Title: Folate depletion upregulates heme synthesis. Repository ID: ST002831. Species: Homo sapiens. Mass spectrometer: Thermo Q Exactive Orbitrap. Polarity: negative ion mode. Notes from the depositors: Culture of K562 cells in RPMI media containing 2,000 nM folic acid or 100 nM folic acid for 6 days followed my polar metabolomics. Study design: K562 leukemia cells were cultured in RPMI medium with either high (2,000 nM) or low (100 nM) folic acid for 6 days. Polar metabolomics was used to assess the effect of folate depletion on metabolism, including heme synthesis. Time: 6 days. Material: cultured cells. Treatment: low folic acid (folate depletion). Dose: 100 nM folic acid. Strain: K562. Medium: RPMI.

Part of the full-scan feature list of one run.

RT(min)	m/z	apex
17.92	100.986	1.8e5
18.06	94.993	4.0e5
18.13	90.971	2.9e5
18.17	156.908	1.2e5
18.28	120.972	1.3e5
18.32	94.993	4.0e5
18.35	122.967	1.9e5
18.46	94.993	3.8e5
18.65	394.851	1.1e5
18.66	434.843	7.9e4
18.68	94.993	4.2e5
18.68	140.978	1.4e5
18.68	291.895	1.1e5
18.68	364.873	1.0e5
18.72	344.877	1.2e5
18.72	417.855	7.9e4
18.72	682.770	7.4e4
18.79	134.985	1.1e5
18.83	122.962	1.3e5
18.86	222.915	2.5e5
18.86	825.063	1.4e5
18.86	334.879	7.9e4
18.86	873.715	7.6e4
18.90	188.929	3.6e5
18.90	122.964	2.2e5
18.93	188.947	4.1e5
18.93	82.975	3.9e5
18.93	143.108	3.0e5
18.93	122.972	2.7e5
18.93	334.917	1.7e5
18.93	417.855	1.1e5
18.93	503.822	8.8e4
18.93	122.931	8.5e4
18.93	896.040	8.4e4
18.97	122.963	3.2e5
18.97	613.300	3.1e5
18.97	767.417	3.0e5
18.97	101.989	1.6e5
18.97	386.880	1.1e5
18.97	315.401	1.0e5
18.97	356.885	9.8e4
18.97	489.853	9.1e4
18.97	527.330	7.8e4
19.01	526.827	7.7e5
19.01	80.012	7.1e5
19.01	633.296	4.2e5
19.01	983.676	3.3e5
19.01	825.229	2.9e5
19.01	772.248	2.7e5
19.01	228.941	2.7e5
19.01	400.895	2.6e5
19.01	944.025	2.1e5
19.01	204.970	1.9e5
19.01	845.228	1.9e5
19.01	895.706	1.6e5
19.01	400.889	1.4e5
19.01	440.892	1.3e5
19.01	825.397	1.2e5
19.01	79.865	1.2e5
19.01	376.907	1.1e5
19.01	450.841	1.1e5
19.01	100.001	9.4e4
19.01	134.973	9.3e4
19.01	70.312	8.6e4
19.01	73.978	7.9e4
19.01	103.412	7.6e4
19.03	683.442	2.7e5
19.04	877.711	7.9e5
19.04	277.924	7.6e5
19.04	897.707	6.8e5
19.04	908.707	5.8e5
19.04	484.850	5.7e5
19.04	950.690	4.9e5
19.04	758.758	4.9e5
19.04	802.739	4.2e5
19.04	789.407	4.0e5
19.04	719.265	3.9e5
19.04	343.896	3.8e5
19.04	580.312	3.4e5
19.04	686.279	3.2e5
19.04	246.942	3.1e5
19.04	480.852	2.9e5
19.04	202.952	2.9e5
19.04	696.772	2.8e5
19.04	754.086	2.7e5
19.04	237.932	2.5e5
19.04	792.244	2.4e5
19.04	190.955	1.9e5
19.04	91.639	1.9e5
19.04	505.834	1.8e5
19.04	270.942	1.8e5
19.04	878.213	1.6e5
19.04	256.926	1.6e5
19.04	311.891	1.6e5
19.04	102.990	1.6e5
19.04	91.637	1.6e5
19.04	439.862	1.3e5
19.04	344.877	1.3e5
19.04	438.865	1.2e5
19.04	860.384	1.1e5
19.04	416.899	1.0e5
19.04	335.397	1.0e5
19.04	79.864	9.9e4
19.04	449.860	9.1e4
19.04	362.891	9.1e4
19.04	73.727	8.2e4
19.04	76.200	7.8e4
19.04	100.219	7.7e4
19.04	692.784	7.5e4
19.06	666.281	3.4e5
19.06	389.877	2.1e5
19.06	683.777	1.1e5
19.08	96.988	8.0e5
19.08	864.722	5.1e5
19.08	171.960	4.5e5
19.08	228.920	4.4e5
19.08	295.405	4.3e5
19.08	970.686	4.3e5
19.08	560.316	3.8e5
19.08	124.972	3.6e5
19.08	164.964	3.4e5
19.08	122.972	3.2e5
19.08	732.094	3.1e5
19.08	860.050	3.1e5
19.08	400.840	2.7e5
19.08	120.972	2.6e5
19.08	739.261	2.4e5
19.08	262.907	1.5e5
19.08	789.741	1.4e5
19.08	898.209	1.4e5
19.08	434.843	1.3e5
19.08	310.935	1.2e5
19.08	296.919	1.0e5
19.08	123.004	9.8e4
19.08	527.829	8.6e4
19.08	538.819	7.9e4
19.10	454.351	1.2e5
19.10	347.908	8.3e4
19.11	123.971	4.4e5
19.11	228.943	3.7e5
19.11	228.922	3.6e5
19.11	163.963	3.6e5
19.11	838.061	3.4e5
19.11	895.371	2.9e5
19.11	334.879	1.9e5
19.11	328.879	1.6e5
19.11	294.917	1.5e5
19.11	478.857	1.4e5
19.11	397.860	1.4e5
19.11	468.855	9.5e4
19.11	333.898	9.0e4
19.11	419.867	7.4e4
19.15	82.975	3.4e5
19.15	873.381	3.0e5
19.15	122.963	3.0e5
19.15	372.893	2.0e5
19.15	124.001	1.6e5
19.15	364.873	1.5e5
19.15	291.895	1.4e5
19.18	266.929	2.3e5
19.18	200.957	1.8e5
19.18	966.016	1.2e5
19.18	896.039	7.7e4
19.22	228.943	2.2e5
19.22	306.921	1.5e5
19.22	394.851	1.1e5
19.26	825.062	8.8e4
19.37	156.943	2.2e5
19.37	134.985	1.2e5
19.40	94.993	3.8e5
19.40	726.750	1.0e5
19.44	840.704	1.6e5
19.44	746.746	1.4e5
19.44	640.781	1.3e5
19.44	779.734	1.2e5
19.44	673.769	1.1e5
19.44	693.764	1.1e5
19.44	799.730	8.9e4
19.44	946.669	7.6e4
19.46	355.873	1.4e5
19.46	562.799	1.3e5
19.46	620.785	1.0e5
19.46	681.755	7.9e4
19.47	416.842	5.1e5
19.47	350.870	4.2e5
19.47	408.855	2.3e5
19.47	628.772	2.3e5
19.47	522.805	1.7e5
19.47	375.869	1.2e5
19.49	456.834	2.3e5
19.51	310.877	5.3e5
19.51	432.816	3.5e5
19.51	424.828	1.2e5
19.51	538.779	1.2e5
19.51	644.746	1.2e5
19.51	363.859	8.9e4
19.51	578.773	7.8e4
19.53	366.844	2.8e5
19.53	472.808	1.5e5
19.55	326.851	4.1e5
